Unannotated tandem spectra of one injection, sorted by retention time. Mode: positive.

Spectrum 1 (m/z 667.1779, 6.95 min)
m/z,Rel. Int.
73.0119,0.15
91.0252,0.05
147.0400,0.11
149.0208,0.24
150.0219,0.04
167.0328,0.22
207.0130,0.06
221.0670,0.15
225.0257,0.31
226.0270,0.07
239.0783,0.30
240.0798,0.05
266.9853,0.09
281.0374,0.07
283.2492,0.13
284.9964,0.25
285.9972,0.07
299.0499,0.20
300.0495,0.05
311.2834,0.14
324.9750,0.06
341.0084,0.36
342.0083,0.12
342.9999,0.09
355.0600,0.27
356.0613,0.10
357.0580,0.05
359.0197,1.00
360.0194,0.33
361.0182,0.18
362.0197,0.04
400.9766,0.05
418.9876,0.07
429.0815,0.19
430.0844,0.07
431.0790,0.05

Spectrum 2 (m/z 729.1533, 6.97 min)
m/z,Rel. Int.
167.0314,0.04
184.8673,0.03
210.9976,0.03
239.0816,0.03
284.9927,0.04
285.0265,0.10
286.0245,0.03
299.0490,0.05
355.0609,0.03
357.0612,0.02
359.0143,0.04
359.0433,0.03
467.0966,0.17
468.0971,0.08
469.0988,0.05
541.1181,0.13
542.1190,0.07
543.1220,0.04
615.1440,0.03
685.4356,1.00
686.4410,0.54
687.4437,0.13
691.1499,0.02
727.4592,0.05
729.1487,0.04

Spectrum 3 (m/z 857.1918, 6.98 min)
m/z,Rel. Int.
223.0440,0.01
225.0261,0.01
286.9806,0.01
299.0477,0.01
355.0574,0.02
356.0596,0.01
357.0587,0.01
358.0598,0.01
360.0202,0.01
372.0927,0.01
429.0807,0.01
431.0829,0.01
707.1701,0.01
709.1666,0.01
853.4813,0.01
854.4702,0.01
855.2125,0.01
855.5002,0.01
857.1899,1.00

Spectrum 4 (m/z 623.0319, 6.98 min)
m/z,Rel. Int.
125.9657,0.04
247.9159,0.05
269.9190,0.04
287.9344,0.06
289.9318,0.09
290.9143,0.04
291.9270,0.05
311.9342,0.06
329.9485,0.04
331.9429,0.13
333.9363,0.04
349.9563,0.05
351.9499,0.09
353.9461,0.05
373.9526,0.04
393.9623,0.27
395.9612,0.06
413.9715,0.14
415.9650,0.12
455.9821,0.22
457.9776,0.06
475.9907,0.26
477.9846,0.38
478.9828,0.04
540.0032,1.00
541.0031,0.11
558.0145,0.35
623.0308,0.85

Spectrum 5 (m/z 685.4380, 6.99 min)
m/z,Rel. Int.
73.0109,0.02
91.0260,0.01
147.0416,0.01
149.0204,0.01
167.0316,0.02
184.8670,0.01
223.0451,0.04
225.0258,0.02
226.0285,0.01
239.0782,0.01
281.0347,0.01
284.9977,0.04
285.9962,0.02
286.9916,0.01
297.0705,0.01
297.2664,0.02
299.0468,0.04
300.0471,0.01
303.0056,0.01
311.2805,0.03
312.2840,0.01
341.0083,0.03
342.0093,0.01
344.9664,0.02
355.0605,0.11
356.0620,0.05
357.0571,0.02
359.0188,0.06
360.0186,0.03
361.0192,0.02
371.0967,0.01
429.0864,0.02
430.0821,0.02
682.6464,0.01
683.4686,0.01
685.4363,1.00

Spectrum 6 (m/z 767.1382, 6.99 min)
m/z,Rel. Int.
102.0980,0.05
417.0269,0.02
559.2841,0.02
707.1693,0.08
708.1711,0.06
709.1735,0.03
710.1558,0.02
765.4144,0.03
765.5417,0.02
767.1395,1.00

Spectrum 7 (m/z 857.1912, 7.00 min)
m/z,Rel. Int.
223.0478,0.01
225.0293,0.01
299.0501,0.01
300.0504,0.01
301.0518,0.01
355.0585,0.02
356.0609,0.01
357.0602,0.01
359.0240,0.01
360.0193,0.01
361.0202,0.01
855.2207,0.01
855.4862,0.01
857.1907,1.00

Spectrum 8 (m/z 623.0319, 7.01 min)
m/z,Rel. Int.
245.9208,0.05
267.9289,0.05
269.9226,0.04
287.9352,0.05
289.9294,0.07
290.9153,0.05
291.9265,0.05
309.9453,0.05
331.9437,0.14
333.9384,0.04
349.9547,0.04
351.9532,0.10
352.9357,0.05
353.9478,0.06
391.9721,0.05
393.9617,0.25
395.9580,0.04
413.9714,0.15
415.9668,0.11
455.9814,0.18
457.9829,0.05
475.9887,0.17
477.9836,0.43
540.0024,1.00
541.0065,0.09
558.0159,0.35
559.0192,0.04
623.0328,0.88

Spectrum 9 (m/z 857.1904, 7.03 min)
m/z,Rel. Int.
224.0468,0.01
286.9830,0.01
355.0571,0.01
356.0599,0.02
357.0577,0.02
359.0137,0.01
360.0193,0.01
431.0754,0.01
853.4688,0.01
855.2170,0.02
857.1896,1.00

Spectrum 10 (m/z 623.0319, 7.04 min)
m/z,Rel. Int.
125.9650,0.06
269.9232,0.04
274.9193,0.04
287.9367,0.04
289.9297,0.09
290.9148,0.06
291.9248,0.04
309.9408,0.04
311.9371,0.04
329.9478,0.05
331.9429,0.15
333.9399,0.04
349.9522,0.04
351.9487,0.10
353.9441,0.05
373.9530,0.05
391.9694,0.03
393.9627,0.24
395.9594,0.06
413.9694,0.15
415.9665,0.15
455.9824,0.20
457.9757,0.06
475.9897,0.26
477.9849,0.36
540.0026,1.00
541.0050,0.10
558.0161,0.31
559.0155,0.04
623.0306,0.81

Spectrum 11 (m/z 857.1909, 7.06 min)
m/z,Rel. Int.
167.0330,0.01
197.0553,0.01
200.9340,0.01
286.9829,0.01
299.0499,0.02
300.0467,0.01
301.0451,0.01
355.0576,0.02
356.0612,0.01
357.0634,0.01
429.0874,0.01
432.0824,0.01
685.4383,0.01
840.1738,0.01
853.4662,0.01
853.7830,0.01
854.4808,0.01
855.2192,0.05
855.5025,0.01
857.1904,1.00

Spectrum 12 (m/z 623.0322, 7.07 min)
m/z,Rel. Int.
125.9638,0.05
248.9645,0.04
269.9231,0.07
274.9172,0.04
287.9349,0.04
289.9301,0.06
290.9154,0.05
291.9247,0.05
329.9456,0.04
331.9425,0.10
333.9384,0.05
351.9496,0.07
352.9331,0.04
353.9460,0.04
373.9547,0.05
391.9682,0.04
393.9629,0.23
413.9710,0.16
415.9676,0.11
455.9812,0.19
457.9780,0.05
475.9897,0.21
477.9855,0.33
478.9757,0.05
540.0034,1.00
541.0046,0.09
558.0144,0.31
559.0132,0.05
623.0307,0.86

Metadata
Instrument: impact HD
Run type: pooled QC
Data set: Human Skin Microbiome Isolates
Accession: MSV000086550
